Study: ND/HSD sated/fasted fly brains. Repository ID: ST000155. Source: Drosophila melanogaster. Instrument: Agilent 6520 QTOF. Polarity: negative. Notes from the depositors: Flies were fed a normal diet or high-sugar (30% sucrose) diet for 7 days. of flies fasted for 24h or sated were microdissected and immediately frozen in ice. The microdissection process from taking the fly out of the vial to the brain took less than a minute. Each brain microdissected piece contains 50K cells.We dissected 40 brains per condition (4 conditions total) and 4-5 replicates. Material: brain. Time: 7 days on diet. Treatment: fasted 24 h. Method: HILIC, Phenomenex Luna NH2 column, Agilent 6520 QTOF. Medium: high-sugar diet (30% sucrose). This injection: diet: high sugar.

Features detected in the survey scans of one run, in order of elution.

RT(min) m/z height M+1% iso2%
18.74 577.821 9.4e2 - -
18.74 490.802 9.0e2 - -
18.74 983.988 7.9e2 - -
18.74 461.192 7.4e2 - -
18.74 374.153 6.8e2 - -
18.74 431.833 6.6e2 - -
18.76 473.845 1.9e3 - -
18.76 518.848 1.5e3 47 -
18.76 239.034 1.1e3 - -
18.76 338.068 1.0e3 - -
18.76 333.023 8.7e2 - -
18.76 502.998 8.3e2 - -
18.76 253.049 7.7e2 - -
18.76 638.784 6.8e2 - -
18.78 319.093 1.3e3 - -
18.78 313.054 1.2e3 - -
18.78 260.090 7.6e2 - -
18.79 173.104 9.6e2 - -
18.79 272.882 6.6e2 - -
18.81 128.035 1.5e3 - -
18.81 170.044 7.1e2 - -
18.83 365.985 1.2e3 - -
18.83 416.269 6.7e2 - -
18.84 144.067 1.9e3 - -
18.84 194.939 1.7e3 - -
18.84 305.081 1.0e3 - -
18.86 504.073 9.0e2 - -
18.88 176.981 8.1e2 - -
18.89 369.989 9.8e2 - -
18.89 283.264 9.1e2 - -
18.89 175.162 7.9e2 - -
18.91 59.015 1.7e3 - -
18.91 387.043 1.1e3 - -
18.91 58.031 1.1e3 - -
18.91 233.977 8.1e2 - -
18.91 374.004 6.5e2 - -
18.93 425.982 1.1e3 - -
18.93 192.903 9.9e2 - -
18.93 70.030 8.5e2 - -
18.93 176.928 8.0e2 - -
18.93 278.018 6.9e2 - -
18.94 114.927 8.6e2 - -
18.94 115.076 6.9e2 - -
18.98 503.962 1.7e3 30 -
19.03 71.022 1.3e3 - -
19.04 983.998 6.4e2 - -
19.06 139.007 1.6e3 - -
19.06 136.033 1.3e3 - -
19.06 466.955 1.1e3 - -
19.06 115.085 8.6e2 - -
19.06 186.984 7.4e2 - -
19.06 147.041 7.2e2 - -
19.08 136.041 1.4e3 - -
19.08 439.889 7.9e2 - -
19.08 254.919 6.5e2 - -
19.09 194.947 2.0e3 - -
19.09 396.960 1.4e3 - -
19.09 198.963 1.2e3 - -
19.09 176.939 1.2e3 - -
19.09 476.852 8.8e2 - -
19.11 317.991 1.2e3 - -
19.11 370.884 1.1e3 - -
19.11 192.919 8.4e2 - -
19.13 518.854 1.2e3 - -
19.13 412.838 7.7e2 - -
19.13 320.986 6.6e2 - -
19.14 337.907 2.0e3 - -
19.14 150.943 1.2e3 - -
19.14 414.888 1.2e3 - -
19.14 344.024 1.1e3 - -
19.14 311.912 9.9e2 - -
19.14 474.937 7.9e2 - -
19.14 342.024 6.6e2 - -
19.16 351.014 1.9e3 - -
19.16 488.959 8.8e2 - -
19.16 602.952 8.8e2 - -
19.16 446.997 8.6e2 - -
19.16 269.023 8.4e2 - -
19.16 350.013 7.0e2 - -
19.18 480.970 1.9e3 - -
19.18 422.993 1.5e3 - -
19.18 506.968 1.4e3 - -
19.18 384.981 1.4e3 - -
19.18 524.974 1.3e3 - -
19.18 192.912 1.1e3 - -
19.18 441.968 1.0e3 - -
19.18 427.992 1.0e3 - -
19.18 190.027 1.0e3 - -
19.18 380.975 7.0e2 - -
19.19 516.989 2.0e3 26 -
19.19 309.105 1.1e3 - -
19.19 558.945 1.1e3 - -
19.19 78.965 1.0e3 - -
19.19 114.023 7.9e2 - -
19.21 326.911 1.7e3 - -
19.21 272.886 1.0e3 - -
19.21 156.035 8.7e2 - -
19.21 654.929 8.5e2 - -
19.21 420.003 7.1e2 - -
19.21 358.887 6.6e2 - -
19.23 157.131 1.7e3 - -
19.23 440.881 1.5e3 - -
19.23 414.879 1.5e3 - -
19.23 306.082 1.5e3 - -
19.23 132.940 1.4e3 - -
19.23 594.968 1.0e3 - -
19.23 259.929 9.7e2 - -
19.23 176.986 8.8e2 - -
19.23 621.340 7.3e2 - -
19.23 114.935 6.7e2 - -
19.24 398.870 1.6e3 - -
19.24 534.818 1.5e3 - -
19.24 473.852 1.0e3 - -
19.24 138.980 1.0e3 - -
19.24 254.914 8.2e2 - -
19.24 88.045 7.8e2 - -
19.26 395.874 1.6e3 - -
19.26 143.112 7.5e2 - -
19.26 388.970 6.7e2 - -
19.28 456.839 1.4e3 - -
19.28 578.818 1.4e3 - -
19.28 59.016 9.5e2 - -
19.28 353.859 7.2e2 - -
19.29 426.882 2.0e3 23 -
19.29 412.827 1.6e3 - -
19.29 414.873 1.5e3 - -
19.29 176.934 9.9e2 - -
19.31 274.889 1.9e3 - -
19.31 440.873 1.7e3 - -
19.31 628.056 1.5e3 - -
19.31 518.849 1.5e3 42 -
19.31 176.048 1.4e3 - -
19.31 150.938 1.4e3 - -
19.31 312.902 1.3e3 - -
19.31 408.872 1.2e3 - -
19.31 504.858 8.7e2 - -
19.31 517.851 7.3e2 - -
19.31 371.870 7.1e2 - -
19.31 447.064 7.0e2 - -
19.31 409.192 7.0e2 - -
19.31 644.026 6.5e2 - -
19.33 338.898 2.0e3 - -
19.33 293.892 2.0e3 - -
19.33 259.923 1.1e3 - -
19.33 473.845 1.1e3 - -
19.33 334.868 9.2e2 - -
19.33 364.894 8.4e2 - -
19.33 134.976 8.3e2 - -
19.33 358.881 6.4e2 - -
19.33 283.266 6.4e2 - -
19.34 257.927 1.3e3 - -
19.34 318.892 9.2e2 - -
19.34 260.920 8.8e2 - -
19.36 198.955 2.0e3 - -
19.36 287.951 1.8e3 - -
19.36 270.938 1.6e3 - -
19.36 365.929 1.2e3 - -
19.36 233.045 7.5e2 - -
19.36 212.913 7.3e2 - -
19.36 457.832 7.1e2 - -
19.36 552.817 6.6e2 - -
19.38 287.955 1.9e3 - -
19.38 476.842 1.3e3 - -
19.38 133.011 9.5e2 - -
19.38 418.906 7.5e2 - -
19.39 294.891 1.4e3 - -
19.39 1041.042 1.2e3 - -
19.39 1030.012 9.1e2 - -
19.39 88.990 8.9e2 - -
19.39 311.903 8.7e2 - -
19.39 458.828 6.8e2 - -
19.39 192.959 6.5e2 - -
19.39 603.002 6.5e2 - -
19.41 340.930 1.6e3 - -
19.41 274.884 1.5e3 - -
19.41 587.030 1.2e3 - -
19.41 141.016 9.7e2 - -
19.41 176.929 8.9e2 - -
19.41 354.853 8.5e2 - -
19.41 88.988 7.3e2 - -
19.41 314.900 6.4e2 - -
19.43 248.973 1.5e3 - -
19.43 214.916 1.4e3 - -
19.43 192.905 1.3e3 - -
19.43 138.941 1.3e3 - -
19.43 364.887 1.2e3 - -
19.43 430.838 9.1e2 - -
19.43 412.308 7.7e2 36 -
19.43 134.973 7.5e2 - -
19.43 579.819 7.4e2 - -
19.44 456.833 1.6e3 - -
19.44 329.030 1.4e3 - -
19.44 309.101 1.1e3 - -
19.44 442.871 6.8e2 - -
19.46 274.881 1.5e3 - -
19.46 171.067 9.0e2 - -
19.46 176.045 8.2e2 - -
19.46 254.907 7.4e2 - -
19.46 260.917 7.1e2 - -
19.46 122.968 7.0e2 - -
